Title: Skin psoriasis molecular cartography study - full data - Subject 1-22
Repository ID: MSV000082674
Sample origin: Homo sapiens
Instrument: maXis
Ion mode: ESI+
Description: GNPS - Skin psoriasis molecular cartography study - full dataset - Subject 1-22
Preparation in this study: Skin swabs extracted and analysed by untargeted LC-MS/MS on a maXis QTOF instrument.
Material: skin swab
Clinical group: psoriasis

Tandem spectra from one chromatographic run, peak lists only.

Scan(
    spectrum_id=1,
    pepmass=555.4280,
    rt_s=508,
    peaks=[(555.4210,1000),(101.0625,146),(280.2735,118),(553.5007,95),(537.4395,94),(425.2876,84),(225.1065,82),(281.2732,79),(283.2784,79),(205.1938,78),(303.0423,77),(553.2568,77),(107.0900,74),(117.0908,74)]
)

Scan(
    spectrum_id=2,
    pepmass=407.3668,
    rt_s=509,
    peaks=[(407.3610,1000),(203.1720,377),(281.0654,369),(177.1631,361),(349.2491,293),(95.0839,281),(103.0528,245),(207.0339,237),(347.2969,229),(215.1737,217),(405.3244,213),(201.1653,205),(109.1005,201),(361.3133,197)]
)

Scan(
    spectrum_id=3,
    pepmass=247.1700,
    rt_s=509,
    peaks=[(124.0865,1000),(191.0791,216),(206.1432,160),(165.1082,144),(232.1382,131)]
)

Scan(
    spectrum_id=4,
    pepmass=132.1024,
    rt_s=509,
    peaks=[(132.1023,1000),(86.1162,65)]
)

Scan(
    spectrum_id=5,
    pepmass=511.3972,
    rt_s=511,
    peaks=[(511.3997,1000),(509.2697,56),(86.0983,50),(177.1165,47),(393.0704,44),(229.1405,41),(272.8050,39),(258.8057,37),(509.3013,36),(430.3167,35),(111.1155,34),(297.2519,34),(467.7937,34),(191.1294,32)]
)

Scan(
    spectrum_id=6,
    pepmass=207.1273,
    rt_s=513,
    peaks=[(207.1241,1000),(165.1127,234),(166.0982,110),(107.0620,99),(146.0575,54),(162.1026,44),(166.1241,36),(189.1252,28),(150.0723,28),(164.0919,28)]
)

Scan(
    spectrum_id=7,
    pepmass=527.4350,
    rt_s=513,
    peaks=[(225.1846,1000),(89.0612,661),(283.2983,587),(155.1695,495),(297.1315,495),(275.1564,477),(217.1041,468),(327.2001,468),(259.1216,422),(379.0910,422),(317.1843,413),(161.0833,404),(525.1620,395),(316.1745,385)]
)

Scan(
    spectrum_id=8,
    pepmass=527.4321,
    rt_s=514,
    peaks=[(527.4288,1000),(525.3987,231),(283.2997,204),(209.1200,189),(105.0682,183),(468.2068,183),(101.0708,171),(183.0629,162),(211.1011,150),(129.0494,147),(383.0977,147),(509.4364,147),(107.9625,144),(257.0992,144)]
)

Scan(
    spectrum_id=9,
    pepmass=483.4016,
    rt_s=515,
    peaks=[(483.4009,1000),(441.2879,147),(195.1098,141),(481.3737,131),(227.1251,129),(481.1953,113),(217.1902,111),(481.3963,103),(442.3071,101),(464.4337,99),(295.1455,91),(450.3161,91),(425.3330,79),(211.0472,77)]
)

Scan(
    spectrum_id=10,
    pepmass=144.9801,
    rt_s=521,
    peaks=[(121.9673,1000),(104.0465,533),(144.9819,302),(87.0256,125),(103.9562,104),(130.0287,96),(131.9559,92),(122.9695,85)]
)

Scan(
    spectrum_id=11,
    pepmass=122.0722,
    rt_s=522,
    peaks=[(105.0731,1000)]
)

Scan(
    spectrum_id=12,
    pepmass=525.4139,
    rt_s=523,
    peaks=[(525.4124,1000),(523.3766,60),(317.1917,37),(278.7385,37),(168.0432,33),(296.0522,30),(295.1014,25),(80.0097,25),(495.8453,23),(523.4340,20),(505.4471,19),(523.0813,19),(141.0885,18),(463.2665,18)]
)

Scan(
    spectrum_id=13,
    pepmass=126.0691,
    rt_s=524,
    peaks=[(126.0667,1000),(84.0393,88)]
)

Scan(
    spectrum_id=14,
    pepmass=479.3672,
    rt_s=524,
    peaks=[(479.3628,1000),(184.1405,266),(284.2307,266),(385.3094,266),(251.1626,246),(313.1591,242),(228.0752,226),(193.0818,222),(211.1624,218),(301.1625,206),(284.2946,190),(170.0373,163),(331.1591,123),(423.3387,123)]
)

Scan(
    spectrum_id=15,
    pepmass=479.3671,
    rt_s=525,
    peaks=[(479.3684,1000),(241.0901,340),(253.0329,330),(207.1401,307),(264.2649,298),(230.1908,284),(223.1243,274),(191.1899,270),(477.3335,260),(125.0766,256),(423.2396,233),(235.1773,223),(253.2499,205),(177.1301,200)]
)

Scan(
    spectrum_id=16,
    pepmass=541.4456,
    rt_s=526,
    peaks=[(541.4377,1000),(228.9892,145),(499.2818,121),(239.1519,95),(539.4172,87),(538.5129,84),(522.4886,77),(250.2493,74),(103.0480,69),(307.1336,66),(383.3262,66),(411.3716,64),(489.8168,60),(523.4626,56)]
)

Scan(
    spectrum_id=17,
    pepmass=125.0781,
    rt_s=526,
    peaks=[(124.0865,1000),(125.0848,356),(123.6901,17),(124.0353,12)]
)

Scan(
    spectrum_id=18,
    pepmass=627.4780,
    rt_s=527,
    peaks=[(627.4810,1000),(411.3654,153),(624.0443,125),(87.0417,96),(85.1048,87),(113.1353,87),(117.0887,85),(133.0821,82),(95.0488,80),(590.5494,76),(239.0843,74),(269.2964,69),(134.1005,67),(161.1184,64)]
)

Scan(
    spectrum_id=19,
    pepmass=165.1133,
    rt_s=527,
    peaks=[(165.1094,1000),(124.0873,625)]
)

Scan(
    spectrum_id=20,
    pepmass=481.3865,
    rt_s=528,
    peaks=[(481.3806,1000),(479.3663,118),(209.0838,57),(294.1417,54),(371.0929,42),(478.3130,41),(340.1024,35),(465.3920,35),(417.2244,33),(423.3317,19),(152.0770,18)]
)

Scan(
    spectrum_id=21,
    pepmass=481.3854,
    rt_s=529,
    peaks=[(481.3842,1000),(139.1119,76),(353.2083,76),(201.1387,60),(253.1838,60),(281.2906,58),(478.4428,53),(268.2658,44),(308.1899,44),(479.3483,43),(267.0793,41),(479.3837,40),(479.2821,35),(479.4554,18)]
)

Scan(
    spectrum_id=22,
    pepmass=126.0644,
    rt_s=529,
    peaks=[(126.0672,1000),(116.9683,116),(85.0469,84)]
)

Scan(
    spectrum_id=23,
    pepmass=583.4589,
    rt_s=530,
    peaks=[(583.4510,1000),(411.3592,458),(411.2616,80),(412.3580,70),(241.1858,68),(581.5260,63),(117.0907,55),(341.3495,54),(189.1180,52),(283.2836,51),(581.3914,50),(263.2574,48),(177.1126,47),(527.4507,47)]
)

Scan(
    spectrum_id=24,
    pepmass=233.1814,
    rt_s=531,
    peaks=[(86.0963,1000),(209.9125,730),(174.0993,629),(190.9009,573),(150.0645,551),(190.0550,483)]
)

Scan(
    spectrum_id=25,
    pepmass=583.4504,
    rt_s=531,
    peaks=[(583.4540,1000),(411.3622,126),(412.3667,52),(283.3073,31),(310.3070,28),(212.0456,26),(155.1775,26),(315.1593,24),(419.2551,24),(123.1131,23),(133.0881,22),(410.3625,21),(413.3786,21),(163.1441,21)]
)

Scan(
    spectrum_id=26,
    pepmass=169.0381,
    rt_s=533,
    peaks=[(125.0964,1000),(126.0685,917),(150.0616,867)]
)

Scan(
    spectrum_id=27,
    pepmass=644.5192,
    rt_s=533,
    peaks=[(644.5165,1000),(175.1314,304),(253.1424,254),(210.0800,201),(641.4709,191),(329.1931,187),(369.2715,187),(567.4540,180),(293.1383,177),(641.4241,166),(233.1721,162),(271.0913,159),(453.3239,159),(333.1517,155)]
)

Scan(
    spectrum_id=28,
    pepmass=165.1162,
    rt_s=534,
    peaks=[(124.0867,1000),(120.0824,237)]
)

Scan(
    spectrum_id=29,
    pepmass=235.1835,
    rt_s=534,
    peaks=[(235.1803,1000),(86.0951,138),(87.0996,35),(163.1089,22),(177.0368,22),(193.1013,22),(175.0620,13)]
)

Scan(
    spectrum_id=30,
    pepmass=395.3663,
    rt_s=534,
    peaks=[(159.1158,1000),(109.1049,810),(379.3088,790),(253.2056,630),(393.3951,630),(221.0987,500),(123.1171,480),(173.1250,470),(233.2229,450),(133.0664,420),(369.1918,370),(243.2109,360),(393.3561,350),(289.2886,340)]
)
